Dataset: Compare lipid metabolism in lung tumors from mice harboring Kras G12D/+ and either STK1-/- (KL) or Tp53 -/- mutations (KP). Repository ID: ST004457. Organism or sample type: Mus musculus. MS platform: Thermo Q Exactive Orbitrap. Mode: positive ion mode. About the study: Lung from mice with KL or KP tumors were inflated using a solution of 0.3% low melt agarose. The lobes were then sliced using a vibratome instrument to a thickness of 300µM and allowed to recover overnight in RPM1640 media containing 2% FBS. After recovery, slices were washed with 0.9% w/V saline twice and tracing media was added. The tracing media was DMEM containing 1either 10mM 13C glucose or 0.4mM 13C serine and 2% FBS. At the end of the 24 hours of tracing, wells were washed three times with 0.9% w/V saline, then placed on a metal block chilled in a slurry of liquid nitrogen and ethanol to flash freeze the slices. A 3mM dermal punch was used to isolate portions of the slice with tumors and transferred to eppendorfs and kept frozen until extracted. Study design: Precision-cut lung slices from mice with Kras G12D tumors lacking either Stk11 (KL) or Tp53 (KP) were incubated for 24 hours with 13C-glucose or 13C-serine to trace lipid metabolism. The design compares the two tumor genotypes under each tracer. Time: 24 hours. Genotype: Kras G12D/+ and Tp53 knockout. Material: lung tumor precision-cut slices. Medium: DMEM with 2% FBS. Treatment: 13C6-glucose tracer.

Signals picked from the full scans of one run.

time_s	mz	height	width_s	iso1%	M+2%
749	1510.193	5.4e6	6	-	-
749	1454.147	4.7e6	9	-	-
749	741.560	3.8e6	9	-	-
749	1489.137	3.7e6	9	64	36
749	582.509	3.2e6	6	37	-
749	585.519	2.2e6	7	58	-
749	1394.095	1.8e6	4	68	62
749	1444.174	1.6e6	7	-	-
749	736.643	1.3e6	7	-	-
749	1512.199	1.2e6	6	-	-
749	1443.098	1.2e6	6	-	-
749	840.647	8.6e5	4	-	-
750	1533.194	3.2e6	11	70	-
750	714.544	1.9e6	6	42	-
750	783.609	1.5e6	9	-	-
750	1448.184	1.4e6	7	-	-
750	732.630	3.8e6	6	63	-
750	547.472	2.2e6	7	35	-
750	735.640	1.5e6	7	-	-
750	550.482	1.4e6	6	56	-
750	1554.187	1.2e6	8	107	-
750	903.538	1.1e6	7	80	-
751	742.573	6.4e6	8	51	-
751	872.760	5.8e6	23	-	-
751	798.582	2.2e6	6	-	-
751	727.614	2.2e6	2	-	-
751	726.610	2.1e6	5	-	-
751	844.605	1.4e6	12	-	-
751	1512.137	1.4e6	7	-	-
751	737.646	1.3e6	6	-	-
751	657.528	1.2e6	4	-	-
751	771.636	1.1e6	8	63	-
751	876.773	1.0e6	26	-	-
751	806.604	7.5e5	14	-	-
751	535.508	6.8e5	4	-	-
751	1560.211	6.8e5	5	-	-
751	537.535	3.6e6	6	39	-
751	1455.150	3.5e6	9	-	-
751	782.605	3.2e6	6	-	-
751	659.534	1.8e6	6	-	-
751	832.775	1.1e6	15	-	-
751	1484.182	9.2e5	5	-	-
751	521.512	7.9e5	7	-	-
751	1493.168	6.8e5	4	-	-
752	829.678	5.8e6	6	41	12
752	678.544	4.9e6	5	56	-
752	1497.198	1.6e6	5	96	-
752	970.718	1.2e6	6	-	-
752	1536.210	1.1e6	5	-	-
752	851.788	1.0e6	10	-	-
752	797.579	5.1e6	5	-	-
752	728.617	2.5e6	5	65	-
752	656.524	2.3e6	7	-	-
752	1457.159	1.5e6	9	79	-
752	1513.139	1.1e6	8	-	-
752	765.562	9.3e5	11	-	-
753	813.770	6.2e6	14	-	-
753	730.540	3.8e6	5	49	-
753	730.624	3.3e6	5	67	-
753	758.605	1.9e6	6	50	-
753	818.588	1.5e6	4	-	-
753	958.813	1.0e6	7	-	-
753	1495.185	9.6e5	3	-	-
753	799.586	8.4e5	5	-	-
754	684.202	5.2e6	5	66	38
754	1422.125	4.5e6	5	72	42
754	875.770	4.0e6	24	-	-
754	1462.159	2.3e6	5	80	-
754	734.637	1.8e6	7	-	-
754	1446.086	1.5e6	5	74	-
754	826.776	1.5e6	21	-	-
754	832.696	1.0e6	5	57	-
754	863.811	1.0e6	15	57	-
754	753.631	8.0e5	8	-	-
754	826.676	7.7e5	5	-	-
754	971.722	7.3e5	5	-	-
754	1420.111	2.8e6	5	105	-
754	859.798	2.8e6	17	-	-
754	857.792	2.6e6	11	-	-
754	1470.088	2.1e6	6	96	-
754	856.789	1.9e6	9	-	-
754	1482.169	1.8e6	16	-	-
754	764.559	1.6e6	12	-	-
754	1496.102	1.6e6	4	87	56
754	1492.153	9.3e5	9	-	-
754	1515.194	8.7e5	4	-	-
754	852.712	7.4e5	6	-	-
755	1464.174	3.5e6	8	95	66
755	1446.128	2.1e6	4	98	-
755	864.687	1.3e6	7	48	-
755	802.574	9.0e5	6	-	-
755	742.538	8.7e5	6	-	-
755	1471.132	7.3e5	7	-	-
755	886.631	6.8e5	5	-	-
755	632.524	3.6e6	7	-	-
755	635.534	2.6e6	11	40	-
755	956.806	2.5e6	16	83	-
755	929.800	1.3e6	16	-	-
755	694.597	1.0e6	6	-	-
755	1490.188	9.7e5	6	-	-
